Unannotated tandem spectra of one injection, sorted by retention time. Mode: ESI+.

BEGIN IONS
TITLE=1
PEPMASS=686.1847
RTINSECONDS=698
73.046 20
91.056 10
167.055 9
223.064 77
224.063 21
225.042 56
226.045 10
281.050 23
285.010 28
297.081 32
299.062 75
300.060 26
301.059 15
355.069 56
356.070 22
357.065 18
359.026 17
371.099 100
372.101 40
373.088 14
429.087 18
686.181 49
END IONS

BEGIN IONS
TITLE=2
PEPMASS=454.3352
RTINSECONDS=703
109.101 59
149.060 68
162.051 56
164.071 44
176.070 97
190.083 57
206.079 58
207.115 49
211.149 53
234.113 72
251.181 42
300.192 56
370.235 46
375.299 49
391.306 75
406.310 42
407.293 66
413.265 100
421.315 74
424.321 58
452.309 76
452.350 50
END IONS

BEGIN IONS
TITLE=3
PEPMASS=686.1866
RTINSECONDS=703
73.046 10
91.057 9
207.031 10
223.063 57
224.065 11
225.042 47
267.000 9
281.051 21
285.010 28
297.082 29
298.084 10
299.061 69
300.063 14
355.070 73
356.070 29
357.067 13
359.026 8
371.100 100
372.100 35
373.093 17
429.084 13
686.181 33
END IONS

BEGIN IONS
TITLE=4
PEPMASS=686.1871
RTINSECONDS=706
73.046 21
91.057 11
207.032 11
223.062 67
224.061 12
225.041 53
226.044 10
281.051 16
285.009 27
297.083 32
299.061 58
300.063 12
301.059 15
355.069 69
356.070 37
357.067 12
359.026 11
371.100 100
372.100 40
373.095 18
429.086 16
686.183 27
END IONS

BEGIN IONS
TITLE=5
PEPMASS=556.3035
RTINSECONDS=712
62.982 3
85.998 3
101.070 2
129.988 52
130.989 2
225.042 3
258.073 2
371.108 3
373.099 2
450.313 2
471.332 3
541.363 2
553.633 3
554.367 100
556.301 5
END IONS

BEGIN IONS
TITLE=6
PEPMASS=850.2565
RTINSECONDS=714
149.043 11
167.055 14
223.064 27
266.998 11
281.051 14
285.010 17
297.082 15
299.060 30
341.016 10
355.069 100
356.070 28
357.066 29
359.028 36
371.100 69
372.101 23
373.096 12
429.087 18
445.119 34
446.122 19
519.138 15
815.210 14
850.249 38
END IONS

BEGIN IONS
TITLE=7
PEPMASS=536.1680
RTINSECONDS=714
73.046 20
149.045 15
150.045 11
167.054 36
225.043 10
281.052 23
282.050 8
283.031 10
299.061 100
300.063 21
301.062 8
344.978 10
345.975 10
415.037 18
416.034 11
503.107 38
504.107 18
505.106 17
519.137 21
520.142 10
521.136 13
536.166 12
END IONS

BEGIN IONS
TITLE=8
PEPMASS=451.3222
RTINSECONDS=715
57.070 4
89.061 6
129.987 13
151.969 7
186.955 4
228.146 4
233.154 4
236.980 4
237.988 4
251.179 7
267.171 4
276.975 4
378.237 5
381.298 10
381.329 4
382.302 7
383.294 6
409.212 4
413.268 6
449.302 79
449.362 16
451.317 100
END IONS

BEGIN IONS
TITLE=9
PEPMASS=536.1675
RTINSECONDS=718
73.047 10
91.056 21
129.989 12
147.064 14
149.043 26
167.055 44
223.065 8
225.042 12
281.051 41
299.061 100
300.058 20
301.060 22
344.972 10
359.027 13
415.032 14
469.321 8
503.109 58
504.107 24
505.097 13
519.137 26
534.337 9
536.174 12
END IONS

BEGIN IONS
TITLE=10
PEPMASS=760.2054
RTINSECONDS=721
73.047 12
91.058 14
223.063 46
224.064 24
225.041 30
281.049 20
285.008 29
286.008 10
299.063 80
300.061 20
301.063 11
355.070 61
356.069 20
359.028 26
360.029 11
371.100 92
372.099 29
373.095 19
445.121 21
498.377 13
757.605 13
760.199 100
END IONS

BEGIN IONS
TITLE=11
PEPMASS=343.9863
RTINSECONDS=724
62.981 11
85.996 29
129.987 100
135.001 12
151.974 11
169.982 27
171.033 11
172.016 11
176.047 11
203.047 12
209.974 12
211.115 11
216.925 13
229.106 14
236.992 32
289.107 24
301.075 11
301.143 33
302.081 16
302.143 37
329.192 15
342.363 11
END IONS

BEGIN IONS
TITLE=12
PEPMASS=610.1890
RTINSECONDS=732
73.047 25
91.057 18
147.065 9
149.044 20
167.055 22
221.084 17
225.044 8
239.094 39
240.095 8
266.999 14
281.050 12
285.010 29
299.061 36
300.061 11
355.069 100
356.069 29
357.067 17
371.099 7
400.983 7
418.994 8
577.122 8
610.183 77
END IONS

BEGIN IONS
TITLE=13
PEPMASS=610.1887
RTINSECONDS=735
73.046 23
91.057 18
147.064 8
149.044 18
167.055 24
221.084 13
239.095 37
240.095 9
266.999 11
281.051 10
285.010 28
286.011 8
299.062 35
300.063 12
355.070 100
356.070 35
357.067 18
373.080 6
400.984 7
418.994 9
577.126 10
610.184 93
END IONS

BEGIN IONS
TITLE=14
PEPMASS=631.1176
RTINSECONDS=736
59.047 1
80.948 1
129.988 1
135.001 1
136.037 1
177.015 1
201.101 1
202.099 1
222.950 1
223.066 1
243.185 1
281.934 1
317.161 1
372.095 1
405.128 1
433.304 1
526.378 1
628.375 2
629.386 1
629.432 2
629.472 1
631.112 100
END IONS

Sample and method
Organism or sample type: Stachybotrys
Instrument: Xevo G2 Q-Tof
Title: Stachybotrys at
Keywords: spirolactans
